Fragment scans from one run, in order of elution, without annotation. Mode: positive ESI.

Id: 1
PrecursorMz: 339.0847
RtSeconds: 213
mz: [164.0710, 136.0767, 124.0751, 165.0739, 182.0845, 166.0859, 160.0753, 189.1240, 209.0797, 337.2076, 106.0675]
intensity: [1000, 448, 124, 106, 98, 55, 52, 46, 43, 43, 40]

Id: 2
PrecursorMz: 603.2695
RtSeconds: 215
mz: [415.1636, 263.0804, 245.0699, 227.0588, 416.1678, 264.0841, 433.1765, 281.0903, 417.1687]
intensity: [1000, 563, 392, 249, 178, 61, 52, 47, 41]

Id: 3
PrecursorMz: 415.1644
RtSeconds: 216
mz: [245.0697, 263.0797, 227.0593, 209.0486, 264.0845, 246.0732, 415.1621, 228.0624, 153.0206, 281.0899, 171.0321, 413.2474]
intensity: [1000, 843, 632, 205, 142, 84, 60, 57, 54, 50, 46, 43]

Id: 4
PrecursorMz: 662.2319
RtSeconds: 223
mz: [295.0966, 267.1025, 296.1000, 313.1073, 268.1055]
intensity: [1000, 219, 193, 108, 40]

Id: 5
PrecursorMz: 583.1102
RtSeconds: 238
mz: [419.0762, 311.0565, 583.1119, 337.0330, 420.0777, 267.0643, 153.0192, 383.1761, 312.0638, 269.0410, 338.0380, 581.3302, 421.0862, 447.0735, 267.1226, 401.0606, 581.2860, 268.0670, 333.0636, 327.1558, 337.1770, 135.0806, 295.1561, 325.1273, 235.1162, 281.1617, 303.1658, 195.0686]
intensity: [1000, 644, 321, 217, 189, 176, 135, 130, 119, 104, 96, 94, 92, 73, 68, 67, 66, 63, 60, 56, 56, 55, 55, 55, 52, 50, 50, 49]

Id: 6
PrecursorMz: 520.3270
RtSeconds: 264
mz: [520.3253, 518.2944, 110.0718, 402.2626, 420.2691, 517.2805, 251.0726, 143.0838, 291.1152, 179.0739, 289.1630, 471.2872, 229.1045, 251.1608, 123.0425, 305.1323, 295.1462, 369.1476, 385.2575, 187.1485, 478.3013, 194.1100, 487.1279, 179.1096]
intensity: [1000, 62, 60, 47, 45, 44, 42, 41, 41, 39, 39, 37, 37, 37, 35, 35, 34, 34, 34, 33, 31, 31, 31, 30]

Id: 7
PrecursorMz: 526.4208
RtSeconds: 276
mz: [526.4194, 331.0803, 199.1815, 467.3846, 524.3495, 114.0911, 332.0869, 315.0499, 181.0856, 216.2039, 237.1079, 140.1401, 107.0482, 95.0854, 125.0978, 166.0916, 316.0561, 121.0637, 223.0933, 523.2888, 131.0831, 200.1893, 209.0773, 403.1751, 469.3807, 449.2708, 413.3401, 509.3638]
intensity: [1000, 690, 139, 80, 73, 70, 68, 58, 55, 54, 52, 49, 49, 47, 44, 41, 40, 39, 39, 39, 38, 35, 35, 35, 34, 33, 33, 32]

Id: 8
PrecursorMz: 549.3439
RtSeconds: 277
mz: [300.1834, 299.1757, 549.3430, 301.1869, 425.2659, 424.2597, 426.2699]
intensity: [1000, 568, 299, 204, 201, 138, 61]

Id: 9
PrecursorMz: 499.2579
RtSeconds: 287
mz: [305.1277, 287.1180, 269.1064, 306.1313, 499.2593, 323.1383, 288.1196, 251.0945, 270.1081]
intensity: [1000, 598, 413, 145, 112, 95, 89, 75, 53]

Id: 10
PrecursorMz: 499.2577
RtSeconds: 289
mz: [305.1270, 287.1157, 269.1063, 499.2563, 306.1308, 404.2749, 270.1099, 386.2708, 251.1010, 267.1200, 288.1276, 497.2340, 497.2790, 237.1101, 131.0870, 239.0931, 161.1320, 288.0913, 145.0988, 368.2530, 231.0930]
intensity: [1000, 666, 437, 177, 167, 124, 115, 113, 97, 72, 72, 63, 55, 53, 52, 49, 43, 42, 41, 41, 40]

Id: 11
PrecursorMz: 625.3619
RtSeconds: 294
mz: [622.0294, 623.0316, 540.0065, 295.1073, 156.1748]
intensity: [1000, 225, 132, 52, 46]

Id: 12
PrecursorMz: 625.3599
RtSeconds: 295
mz: [622.0285, 623.0316, 540.0068, 477.9896, 558.0162]
intensity: [1000, 247, 145, 56, 42]

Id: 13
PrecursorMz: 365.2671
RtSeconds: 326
mz: [365.2664, 363.2468, 123.0813, 161.0942, 135.0795, 167.1076, 147.1115, 133.0991]
intensity: [1000, 125, 65, 64, 62, 54, 53, 53]

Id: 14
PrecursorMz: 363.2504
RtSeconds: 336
mz: [363.2495, 362.3052]
intensity: [1000, 54]

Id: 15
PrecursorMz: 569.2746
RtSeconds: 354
mz: [569.2758, 567.2645, 523.2370, 181.0822, 195.0988, 237.1109, 193.0885, 437.1925, 309.1263, 567.3530, 299.2614, 518.2862, 107.0874, 193.1207, 271.0473, 209.0752, 148.0714, 537.2716, 335.2146, 497.2646, 525.2848]
intensity: [1000, 67, 46, 36, 35, 33, 32, 26, 25, 25, 25, 21, 20, 20, 20, 20, 20, 20, 19, 19, 19]

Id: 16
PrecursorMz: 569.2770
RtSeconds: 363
mz: [569.2760, 567.2624, 509.2589, 237.1135, 295.1550, 223.0912, 220.0393, 510.2649, 195.0971, 137.0562, 283.2097, 337.1620, 523.2325, 158.0774, 179.1051, 413.1833, 197.0725, 311.1462, 162.0171, 139.0729, 147.1149, 432.1936]
intensity: [1000, 119, 117, 90, 88, 79, 73, 70, 68, 65, 65, 62, 62, 61, 61, 61, 58, 56, 55, 54, 54, 54]

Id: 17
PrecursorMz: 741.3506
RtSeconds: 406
mz: [741.3467, 235.1299, 739.4949, 343.2106, 83.0852, 738.3762, 369.1557]
intensity: [1000, 45, 40, 35, 34, 34, 28]

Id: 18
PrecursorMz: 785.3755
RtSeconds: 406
mz: [785.3715, 133.0858, 191.1447, 164.9203, 433.1819, 275.2127]
intensity: [1000, 45, 40, 33, 29, 29]

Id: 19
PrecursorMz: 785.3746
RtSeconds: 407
mz: [785.3735, 137.0586, 385.1895, 123.0422, 353.1983, 197.0770, 237.1104, 665.4407, 253.1432, 421.2212]
intensity: [1000, 50, 49, 35, 35, 32, 31, 25, 25, 24]

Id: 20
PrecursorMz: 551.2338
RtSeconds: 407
mz: [551.2297, 507.2398, 123.0416, 523.2410, 492.2137, 479.2437, 480.2430, 533.2375, 491.2034, 505.2227, 521.2579, 549.3499, 524.2693, 125.0614, 279.1242, 358.1664, 257.1276, 381.1801, 493.2272]
intensity: [1000, 42, 42, 35, 32, 28, 26, 24, 22, 22, 19, 19, 18, 17, 17, 17, 16, 16, 16]

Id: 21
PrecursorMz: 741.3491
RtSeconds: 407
mz: [741.3438, 739.3814, 123.0438, 467.2076, 197.0768, 253.1164, 209.0774, 247.2006, 269.1443, 353.1935]
intensity: [1000, 94, 94, 60, 58, 58, 56, 53, 52, 50]

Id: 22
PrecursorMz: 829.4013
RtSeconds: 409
mz: [829.4016, 123.0416, 291.2267]
intensity: [1000, 34, 34]

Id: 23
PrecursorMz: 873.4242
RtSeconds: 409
mz: [873.4288, 772.5128, 289.1364, 291.2360]
intensity: [1000, 37, 35, 28]

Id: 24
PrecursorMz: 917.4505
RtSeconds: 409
mz: [917.4514, 816.5103]
intensity: [1000, 52]

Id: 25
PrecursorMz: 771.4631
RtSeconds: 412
mz: [771.4611, 727.9387, 133.0848, 247.2059, 727.4322, 734.3777, 177.1138, 111.0795, 146.0941, 102.0681, 451.2292, 165.0884, 291.2324, 768.4026, 195.1033, 292.2361, 89.0603, 155.0995, 769.3823]
intensity: [1000, 91, 63, 59, 37, 34, 32, 31, 30, 26, 26, 25, 24, 23, 21, 21, 20, 19, 19]

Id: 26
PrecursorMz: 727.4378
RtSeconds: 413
mz: [727.4361, 133.0869, 247.2067, 683.9128, 124.0810, 89.0581, 291.2337, 177.1079, 683.4090, 123.0422, 85.1041, 254.1372, 451.2243, 147.0803, 691.3837, 157.0999, 144.0781, 724.4276, 209.1192, 248.2070, 495.2629, 551.3173, 253.1415, 87.0450, 121.0654, 407.2130, 684.8914, 71.0868]
intensity: [1000, 39, 38, 33, 29, 26, 24, 21, 18, 18, 15, 15, 13, 13, 12, 12, 12, 12, 11, 11, 11, 11, 11, 11, 10, 10, 10, 10]

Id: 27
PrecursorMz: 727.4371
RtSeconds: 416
mz: [727.4356, 123.0404, 683.9208, 209.0780, 683.4050, 135.0793, 137.0603, 725.5284, 146.0907, 295.1482, 237.1100, 115.0856]
intensity: [1000, 53, 38, 28, 26, 26, 24, 24, 19, 18, 18, 17]

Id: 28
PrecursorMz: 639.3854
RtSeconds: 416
mz: [639.3813, 637.4504, 247.2029, 636.3686, 133.0863, 177.1124, 637.4212, 291.2340, 155.0690, 595.8701, 147.0819, 89.0596, 353.1822, 637.3746, 131.0702, 341.2132, 121.0677, 165.0906, 339.1772, 349.2760, 263.1248, 523.3164, 597.3373, 209.0783, 596.8442, 325.1229, 237.1033, 333.1632]
intensity: [1000, 34, 33, 32, 30, 29, 23, 21, 21, 21, 19, 18, 18, 18, 18, 17, 17, 17, 16, 16, 16, 15, 15, 14, 14, 14, 14, 14]

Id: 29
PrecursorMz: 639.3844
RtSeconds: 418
mz: [639.3828, 357.2330, 339.2189, 123.0418, 637.4340, 181.0793, 353.2029, 137.0591, 335.1916, 375.2476, 133.0823, 325.1590, 367.2058, 636.4042, 337.1595, 637.8835, 309.1695, 119.0844, 283.0477, 636.8660, 340.2202, 369.1888, 387.2979]
intensity: [1000, 98, 55, 52, 39, 37, 34, 33, 31, 31, 29, 29, 29, 29, 28, 27, 25, 25, 24, 24, 24, 24, 24]

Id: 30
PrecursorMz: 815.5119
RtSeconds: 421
mz: [815.5144, 431.5033, 367.1746, 209.0758]
intensity: [1000, 35, 22, 16]

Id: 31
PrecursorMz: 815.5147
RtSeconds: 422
mz: [815.5110, 345.2378, 123.0404, 137.0500, 411.2079, 251.1285, 629.2833, 255.1195]
intensity: [1000, 38, 31, 29, 28, 28, 27, 26]

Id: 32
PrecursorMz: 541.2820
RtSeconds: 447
mz: [541.2782, 340.3231, 538.2564, 237.1119, 283.2636, 197.0788, 341.3276, 539.2490, 135.0802, 539.3984, 95.0830, 295.1533, 293.1356, 481.3723, 424.2238, 539.3254, 497.2968, 123.0392, 243.2137, 453.2266]
intensity: [1000, 247, 127, 83, 74, 54, 52, 51, 49, 46, 46, 44, 41, 37, 35, 35, 34, 32, 32, 32]

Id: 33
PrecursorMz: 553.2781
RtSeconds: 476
mz: [551.2658, 553.2813, 535.2629, 523.2712, 524.2689, 551.3674, 123.0406, 536.2803, 550.6247, 121.0628, 193.0826, 523.2316, 478.2444, 217.1211, 551.6317, 550.2537, 479.2652, 463.2466, 533.2584, 177.0924, 251.0899, 525.2773, 123.0819, 209.0752]
intensity: [1000, 926, 277, 217, 122, 120, 119, 116, 103, 90, 74, 70, 68, 67, 63, 62, 61, 58, 57, 55, 55, 54, 53, 53]

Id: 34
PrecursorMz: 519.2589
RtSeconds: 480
mz: [519.2620, 363.1739, 462.2389, 307.1130, 449.2790, 493.2581, 517.3511, 238.1179, 251.0499, 295.1479, 197.0767, 308.1146, 251.1339]
intensity: [1000, 109, 89, 52, 47, 46, 39, 28, 26, 25, 25, 24, 23]

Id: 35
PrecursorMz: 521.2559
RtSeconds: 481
mz: [521.2550, 519.2626, 449.2675, 462.2428, 493.2634, 463.2478, 492.2136, 450.2731, 434.2513, 433.2043, 447.2261, 507.2386, 419.2219, 461.2238, 448.2225]
intensity: [1000, 189, 57, 39, 35, 22, 18, 13, 11, 11, 10, 9, 9, 9, 8]

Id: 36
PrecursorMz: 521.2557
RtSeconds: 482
mz: [521.2555, 519.2623, 462.2432, 493.2640, 449.2721, 463.2445, 448.2307, 450.2711, 478.2353, 433.1980, 461.2365, 447.2216, 492.2157, 494.2602, 434.2365, 433.2429, 479.2505, 449.2291, 506.2335]
intensity: [1000, 110, 46, 44, 29, 20, 15, 14, 12, 11, 11, 10, 9, 9, 9, 7, 7, 6, 5]

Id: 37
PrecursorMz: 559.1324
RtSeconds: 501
mz: [559.1317, 296.1544, 123.0413, 193.0866, 207.0994, 209.0781, 301.2126, 557.2547, 181.0829, 269.1341, 225.0622, 556.3049, 267.1163, 271.1121]
intensity: [1000, 78, 71, 69, 66, 65, 65, 64, 63, 60, 58, 58, 51, 47]

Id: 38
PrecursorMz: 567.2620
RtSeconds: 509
mz: [567.2602, 565.2523, 123.0411, 505.2537, 523.2772, 282.2796, 495.2748, 310.3097, 524.2748, 539.2705, 237.1103, 494.2307, 454.2360, 507.2407, 269.1377, 123.0775, 179.1036, 506.2662, 565.3132, 540.2688, 163.0720, 422.2443, 165.0498, 365.1567, 139.0709, 537.2457, 479.2752, 209.0815]
intensity: [1000, 379, 243, 220, 190, 167, 146, 130, 128, 122, 117, 106, 96, 93, 84, 82, 76, 70, 68, 65, 63, 62, 61, 61, 60, 59, 58, 56]

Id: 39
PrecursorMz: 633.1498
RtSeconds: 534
mz: [633.1501, 357.0725, 329.1564, 123.0425, 293.1397, 181.0844, 253.1463, 356.0735, 237.1039, 225.0550, 195.0973, 223.0577, 301.0531, 111.0822, 311.1419, 197.0752, 124.0462, 123.0823, 226.9512, 361.0247, 209.0761, 409.2259, 631.4912, 631.3125, 255.1183, 310.1666, 277.1398, 279.1199]
intensity: [1000, 69, 54, 52, 42, 41, 38, 35, 35, 33, 32, 30, 28, 27, 26, 26, 24, 23, 22, 21, 21, 21, 19, 19, 18, 17, 17, 17]

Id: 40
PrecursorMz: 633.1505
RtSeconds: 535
mz: [633.1512, 357.0685, 329.1526, 631.4738, 123.0413, 281.1368, 356.0732, 137.0571, 225.0568, 123.0806, 323.1467, 181.0841, 211.0962, 631.4036, 343.1711, 311.1468, 285.0062, 197.0847, 379.1693, 195.1013, 223.0964, 177.0889, 244.8401, 349.1582, 237.1137]
intensity: [1000, 81, 78, 73, 71, 71, 69, 69, 63, 63, 57, 57, 51, 48, 46, 45, 43, 41, 41, 40, 40, 40, 39, 38, 38]

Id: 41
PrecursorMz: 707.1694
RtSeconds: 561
mz: [707.1680, 237.1081, 381.1898, 197.0777, 209.0798, 123.0403, 223.0957, 355.0697, 195.0997, 329.1563, 369.1887, 295.1131, 387.2060, 125.0219, 299.0622, 179.1026, 705.3674, 356.0767, 181.0796, 704.5549, 211.0960, 289.1413, 137.0520, 361.2381, 293.1370, 254.1068, 645.5294, 365.1461]
intensity: [1000, 67, 47, 44, 43, 42, 41, 40, 38, 38, 38, 36, 35, 33, 32, 32, 31, 31, 30, 30, 28, 27, 25, 25, 24, 24, 24, 23]

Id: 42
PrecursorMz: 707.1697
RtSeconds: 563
mz: [707.1700, 123.0403, 300.0641, 223.0641, 197.0797, 355.0691, 357.0620, 209.0780, 267.1241, 251.1257, 181.0834, 285.0112, 356.0725, 363.1817, 430.0980, 311.1456, 705.3567, 326.1654, 327.1374, 299.0611, 361.0215, 195.0984, 337.1572, 235.1319, 295.1516, 369.1886, 405.1921, 360.0224]
intensity: [1000, 32, 23, 23, 22, 21, 20, 19, 19, 17, 16, 16, 15, 15, 15, 15, 15, 14, 14, 14, 14, 13, 13, 13, 13, 13, 13, 12]

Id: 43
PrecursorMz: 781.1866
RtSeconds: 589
mz: [781.1895, 357.0689, 197.0767, 237.1082, 360.0210, 266.9968, 295.1495, 223.0664, 361.0336, 179.0660, 355.0646, 251.1264, 223.0970, 123.0402, 209.0827, 299.0681, 371.1009, 291.1576, 367.1715, 356.0721, 181.0797, 281.0554, 372.0960, 349.1654, 342.0157, 779.3981, 137.0596, 211.0954]
intensity: [1000, 65, 39, 27, 26, 25, 24, 22, 21, 21, 21, 20, 19, 19, 19, 18, 18, 18, 17, 17, 17, 16, 16, 16, 16, 15, 15, 15]

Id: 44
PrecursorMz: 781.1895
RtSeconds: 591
mz: [781.1896, 137.0575, 237.1084, 357.0683, 123.0412, 193.0842, 355.0770, 367.1741, 197.0770, 356.0704, 351.1769, 238.1188, 181.0816, 329.1587, 223.0605, 311.1426, 372.1042, 209.0764, 223.0971, 309.1617, 777.4993, 779.4839, 295.1220, 345.1623, 441.2048, 423.2049, 409.1970, 373.0841]
intensity: [1000, 85, 73, 59, 57, 55, 48, 47, 46, 42, 40, 36, 36, 35, 35, 34, 34, 33, 31, 30, 30, 30, 29, 29, 28, 27, 26, 25]

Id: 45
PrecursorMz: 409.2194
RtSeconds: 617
mz: [237.1094, 179.0683, 409.2179, 351.1754, 123.0408, 223.0929, 407.2054, 195.0987, 209.0778, 349.1628, 295.1516, 177.0893, 277.1432, 181.0816, 137.0576, 347.1852, 221.1143, 279.1586, 291.1559, 407.2437, 193.0793, 279.1197, 179.1041, 235.1330, 163.0746, 293.1340, 219.0988, 335.1800]
intensity: [1000, 593, 515, 481, 345, 319, 219, 200, 195, 193, 192, 172, 150, 147, 143, 141, 136, 132, 130, 129, 127, 122, 121, 109, 109, 108, 100, 100]

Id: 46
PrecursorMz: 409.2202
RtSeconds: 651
mz: [237.1105, 179.0682, 409.2193, 351.1779, 123.0414, 223.0935, 181.0831, 195.0989, 407.2040, 209.0777, 235.1322, 295.1483, 277.1420, 293.1727, 221.1159, 193.0845, 163.0696, 349.1660, 291.1547, 251.1276, 279.1543, 349.2011, 239.1260, 179.1026, 293.1376, 335.1852, 407.1620, 121.0622]
intensity: [1000, 677, 584, 504, 464, 362, 335, 304, 271, 252, 244, 217, 193, 183, 177, 176, 170, 168, 161, 156, 146, 137, 126, 119, 115, 112, 105, 104]

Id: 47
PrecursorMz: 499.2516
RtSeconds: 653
mz: [123.0419, 237.1086, 181.0828, 235.1293, 137.0570, 197.0785, 295.1507, 251.1238, 195.0978, 179.0693, 497.2748, 209.0761, 193.0847, 223.0910, 267.1190, 309.1658, 255.1214, 311.1458, 158.9660, 307.1501, 499.2497, 132.9862, 293.1295, 163.0725, 238.1127, 369.1923, 253.1377, 265.1038]
intensity: [1000, 756, 649, 444, 440, 389, 380, 365, 350, 293, 289, 275, 254, 251, 237, 208, 200, 198, 193, 162, 158, 156, 155, 151, 149, 148, 148, 147]

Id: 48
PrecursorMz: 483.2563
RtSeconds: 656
mz: [237.1098, 123.0411, 295.1525, 181.0843, 179.0682, 137.0558, 223.0925, 209.0809, 483.2531, 251.1242, 195.0980, 481.2655, 177.0891, 309.1670, 197.0794, 351.1775, 193.0828, 353.1947, 267.1198, 309.1309, 235.1332, 253.1405, 291.1567, 121.0648, 277.1459, 311.1471, 251.0891, 253.1022]
intensity: [1000, 639, 424, 419, 416, 336, 307, 284, 276, 262, 260, 238, 235, 228, 221, 208, 205, 170, 166, 163, 154, 145, 140, 137, 137, 129, 129, 127]

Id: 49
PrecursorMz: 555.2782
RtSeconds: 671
mz: [123.0406, 295.1506, 237.1094, 181.0825, 311.1472, 179.0670, 197.0790, 223.0937, 553.3005, 195.0974, 137.0575, 235.1315, 307.1519, 226.9520, 251.1231, 253.1401, 552.6358, 293.1334, 209.0811, 255.1228, 351.1746, 216.9240, 253.1033, 193.0838, 221.1151, 309.1632, 555.2849, 353.1884]
intensity: [1000, 649, 617, 523, 486, 446, 442, 397, 360, 352, 337, 311, 260, 244, 243, 240, 236, 223, 222, 221, 212, 200, 199, 182, 179, 178, 176, 155]

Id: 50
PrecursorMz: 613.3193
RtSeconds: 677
mz: [195.0987, 311.1476, 123.0418, 181.0828, 295.1513, 323.1449, 209.0786, 237.1094, 197.0780, 255.1181, 193.0822, 158.9634, 329.1539, 611.3097, 613.3157, 611.3355, 325.1635, 137.0580, 267.1197, 226.9499, 223.0943, 559.5143, 265.1031, 351.1806, 179.0656, 369.1851, 216.9190, 253.1387]
intensity: [1000, 684, 649, 613, 569, 554, 529, 519, 492, 447, 425, 418, 377, 372, 367, 354, 351, 349, 334, 320, 289, 286, 281, 278, 270, 251, 244, 236]

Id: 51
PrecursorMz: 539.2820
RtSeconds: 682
mz: [282.2795, 299.3069, 283.2843, 123.0421, 237.1094, 295.1526, 281.2945, 197.0786, 539.2874, 537.2626, 209.0786, 267.1203, 181.0829, 293.1380, 235.1322, 179.0680, 309.1663, 537.3237, 193.0828, 251.1244, 223.0921, 284.2851, 300.3062, 351.1795, 277.1417, 311.1473, 283.1172]
intensity: [1000, 262, 223, 222, 166, 149, 147, 103, 102, 93, 85, 80, 72, 71, 70, 67, 63, 56, 54, 51, 49, 46, 46, 43, 43, 41, 41]

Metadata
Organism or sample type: Ceratotherium simum simum
Instrument: maXis
Preparation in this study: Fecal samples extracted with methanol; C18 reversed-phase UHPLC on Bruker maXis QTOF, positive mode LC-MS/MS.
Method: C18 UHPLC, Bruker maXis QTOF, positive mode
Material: feces
Extract: methanol
Title: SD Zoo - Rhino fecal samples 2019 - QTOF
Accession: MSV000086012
